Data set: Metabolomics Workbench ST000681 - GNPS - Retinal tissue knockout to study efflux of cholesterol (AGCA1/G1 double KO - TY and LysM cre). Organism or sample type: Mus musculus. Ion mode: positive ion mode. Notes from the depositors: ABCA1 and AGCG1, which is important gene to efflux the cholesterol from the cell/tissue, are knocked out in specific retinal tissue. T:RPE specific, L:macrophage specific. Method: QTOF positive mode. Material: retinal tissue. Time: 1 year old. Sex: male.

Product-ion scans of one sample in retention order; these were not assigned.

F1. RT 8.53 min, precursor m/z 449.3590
149.0240 999
59.0636 398
391.2852 179
167.0353 74
301.1417 59
279.1603 55

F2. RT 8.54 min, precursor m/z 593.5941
449.3369 999
149.0219 645
391.2867 584
492.3940 238
301.1463 174
279.1637 148
167.0361 93
307.1054 88
492.5167 81
279.1488 65
251.0477 58
419.2229 56
59.0651 43
492.4515 40

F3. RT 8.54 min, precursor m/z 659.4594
449.3402 999
391.2857 921
149.0236 656
659.4548 437
492.4032 362
301.1468 200
279.1586 198
593.5546 195
593.5209 145
593.3918 131
449.3714 128
593.4546 123
449.4726 121
492.3410 120
475.3402 117
307.1004 106
575.5430 97
363.1810 96
167.0381 87
593.3361 74
475.2925 73
449.4235 71
492.4958 67
492.4453 60
492.4207 58
419.2312 55
593.4931 49
585.5752 49
576.5356 49

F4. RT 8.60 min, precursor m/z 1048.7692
1048.7661 999
184.0727 149
1045.4210 69
738.5399 9
579.5356 9
125.0000 7

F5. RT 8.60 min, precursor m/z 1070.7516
1070.7501 999
1011.6779 206
887.6862 123
1048.7711 82
1067.3302 21
865.7034 10
184.0728 9

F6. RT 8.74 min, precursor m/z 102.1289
102.1295 999
60.0483 449
60.0846 180
58.0690 53
74.0994 26

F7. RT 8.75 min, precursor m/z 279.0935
149.0242 999
205.0864 176
121.0298 105

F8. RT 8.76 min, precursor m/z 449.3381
413.2672 999
59.0639 614
449.3397 204
301.1408 115
366.2654 70

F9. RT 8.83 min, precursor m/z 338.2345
59.0633 999
130.1593 971
60.0833 195
60.0669 127
338.2299 76
101.0588 46

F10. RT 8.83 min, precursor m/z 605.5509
605.5509 999
492.4024 516
338.3420 315
338.2119 202
464.3628 148
338.2230 120
464.3851 84
419.2416 80
271.2161 71
363.1578 64
307.1212 59
130.1594 57
464.4659 54
492.3244 50
149.0180 46
315.2591 40
492.2898 37
492.3399 37
464.3454 36
251.0546 35
335.1801 31
186.1539 31
321.3111 30
492.3665 25
492.4291 25
492.4555 25
464.3067 24
171.1363 22
59.0614 22

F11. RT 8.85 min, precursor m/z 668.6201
632.6325 999
647.5600 314
264.2707 263
650.6419 207
663.4540 178
663.5284 163
607.3914 103
614.6216 97
551.3340 89
633.5815 86
495.2670 75
282.2803 57
668.6203 42

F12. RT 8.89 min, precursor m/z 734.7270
708.6948 999
184.0730 673
672.6251 622
632.6346 55
708.4205 41

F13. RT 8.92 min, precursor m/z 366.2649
88.1137 999
301.1429 283
366.2635 121

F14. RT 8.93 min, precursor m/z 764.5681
579.5326 999
764.5675 405
694.5367 148
623.4982 70
366.2642 56

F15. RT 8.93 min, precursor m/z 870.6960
579.5323 999
764.5697 857
870.6934 410
623.4993 128
694.5366 110
525.4260 109
853.6691 52

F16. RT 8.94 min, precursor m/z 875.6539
875.6538 999
579.5300 571
870.6937 559
764.5742 512
525.4308 151
623.5037 89
788.6110 72
853.6623 66
870.4282 55
694.5272 43
385.2748 38
764.7378 28
835.6649 25
184.0731 24

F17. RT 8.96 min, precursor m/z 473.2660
59.0633 999
413.2555 101
413.2748 46

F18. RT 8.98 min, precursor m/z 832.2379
832.2403 999
762.5977 508
355.0703 218
299.0614 72
184.0725 55
503.1070 39
429.0884 36
239.0941 34
359.0288 23
415.0376 22
478.3895 21

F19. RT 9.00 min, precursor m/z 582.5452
309.2788 999
235.1685 803
582.5370 634
281.2454 531
337.3141 478
565.5458 407
179.1052 145
163.0767 92
302.1477 88
565.5873 74
123.1173 69
235.1464 63
174.0802 55
309.3141 54
152.0533 51
137.1317 48
235.0902 47
235.1298 47
131.0925 47

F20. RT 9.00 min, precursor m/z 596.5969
596.5930 999
309.2800 291
582.5466 205
235.1698 146
281.2443 86
337.3185 85
302.1442 49
312.3210 40
311.2944 39
582.3400 34
579.5797 29
303.1451 27
301.1406 23
565.5439 22
283.2592 22
340.3557 21
547.5589 19
179.1054 18
533.5192 15
337.2986 14
312.3419 14

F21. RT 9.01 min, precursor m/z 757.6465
647.4589 999
699.4916 223
699.5927 198
757.6398 170
579.5356 52
601.5150 45

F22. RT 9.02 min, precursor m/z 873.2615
788.6136 999
810.5922 716
760.5800 519
647.4626 182
184.0731 179
873.2570 64
699.4957 56
757.6591 53
810.5266 51

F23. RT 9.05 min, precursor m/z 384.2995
301.1418 999
367.2735 291
337.2114 288
269.2234 252
302.1430 212
59.0516 96
157.1041 91
175.1306 68
337.2304 58
367.3251 50
233.1726 49
145.0981 47
269.1896 43
173.1330 41

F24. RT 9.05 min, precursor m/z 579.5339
301.1408 999
579.5339 204
383.3311 144
384.3319 65

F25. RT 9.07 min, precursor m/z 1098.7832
1098.7849 999
1028.8042 375
1002.7888 224
1039.7061 83
1060.8303 82
915.7175 38

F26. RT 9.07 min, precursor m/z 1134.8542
1098.7863 999
1076.8030 169
1134.8403 138
1028.8033 107
1039.7119 90
1002.7885 66
915.7205 55

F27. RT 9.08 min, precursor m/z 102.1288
102.1286 999
60.0475 586
60.0837 166
58.0682 55
74.0983 35

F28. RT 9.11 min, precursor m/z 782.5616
782.5616 999
684.6173 861
467.4109 279
411.3473 247
623.5044 210
383.3163 173
439.3812 157
551.5067 137
523.4754 115
301.1452 101
599.5054 69
184.0723 59
495.4407 58
723.4911 52
492.4084 50

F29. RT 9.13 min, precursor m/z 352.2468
149.0237 999
74.0983 464
352.2445 105

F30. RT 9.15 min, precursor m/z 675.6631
640.6263 999
360.3508 630
642.4741 474
642.2985 269
642.0864 267
642.6660 236
641.6891 219
642.8807 207
675.6642 131
658.6378 92
638.5912 81
641.9206 79
281.2837 52

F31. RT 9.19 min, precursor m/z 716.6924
640.6290 999
716.6923 554
59.0635 212
360.3526 198

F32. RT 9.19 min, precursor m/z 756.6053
756.6053 999
716.6902 500
696.5831 350
640.6290 278
355.2521 156
373.2623 37
337.2409 34
360.3529 25

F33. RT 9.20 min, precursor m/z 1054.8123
1054.8173 999
756.6067 873
696.5854 331
355.2533 143
716.6924 142
184.0736 77
640.6267 69
373.2620 40

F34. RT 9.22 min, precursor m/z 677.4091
642.6340 999
641.6320 349
361.3566 294
360.3524 182
362.3596 143
640.6257 91
660.6459 55

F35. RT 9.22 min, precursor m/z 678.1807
642.6354 999
643.6397 210
361.3567 117
362.3599 84
360.3533 59
641.6314 47

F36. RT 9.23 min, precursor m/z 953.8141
680.6196 999
762.6077 452
640.6245 397
279.1587 211
675.6615 125
184.0728 61
205.0852 55

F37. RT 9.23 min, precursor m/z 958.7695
680.6191 999
958.7709 309
301.1410 276
640.6254 92
762.6077 59

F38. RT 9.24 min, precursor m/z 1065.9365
680.6208 999
958.7655 310
391.2831 290
301.1416 200
640.6252 159
675.6554 117
1065.9459 97

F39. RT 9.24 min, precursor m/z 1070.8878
680.6196 999
1070.8940 723
413.2662 702
391.2842 244
640.6278 219
958.7707 114
1065.9435 100
675.6660 69

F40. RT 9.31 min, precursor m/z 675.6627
640.6276 999
360.3525 189
675.6656 141
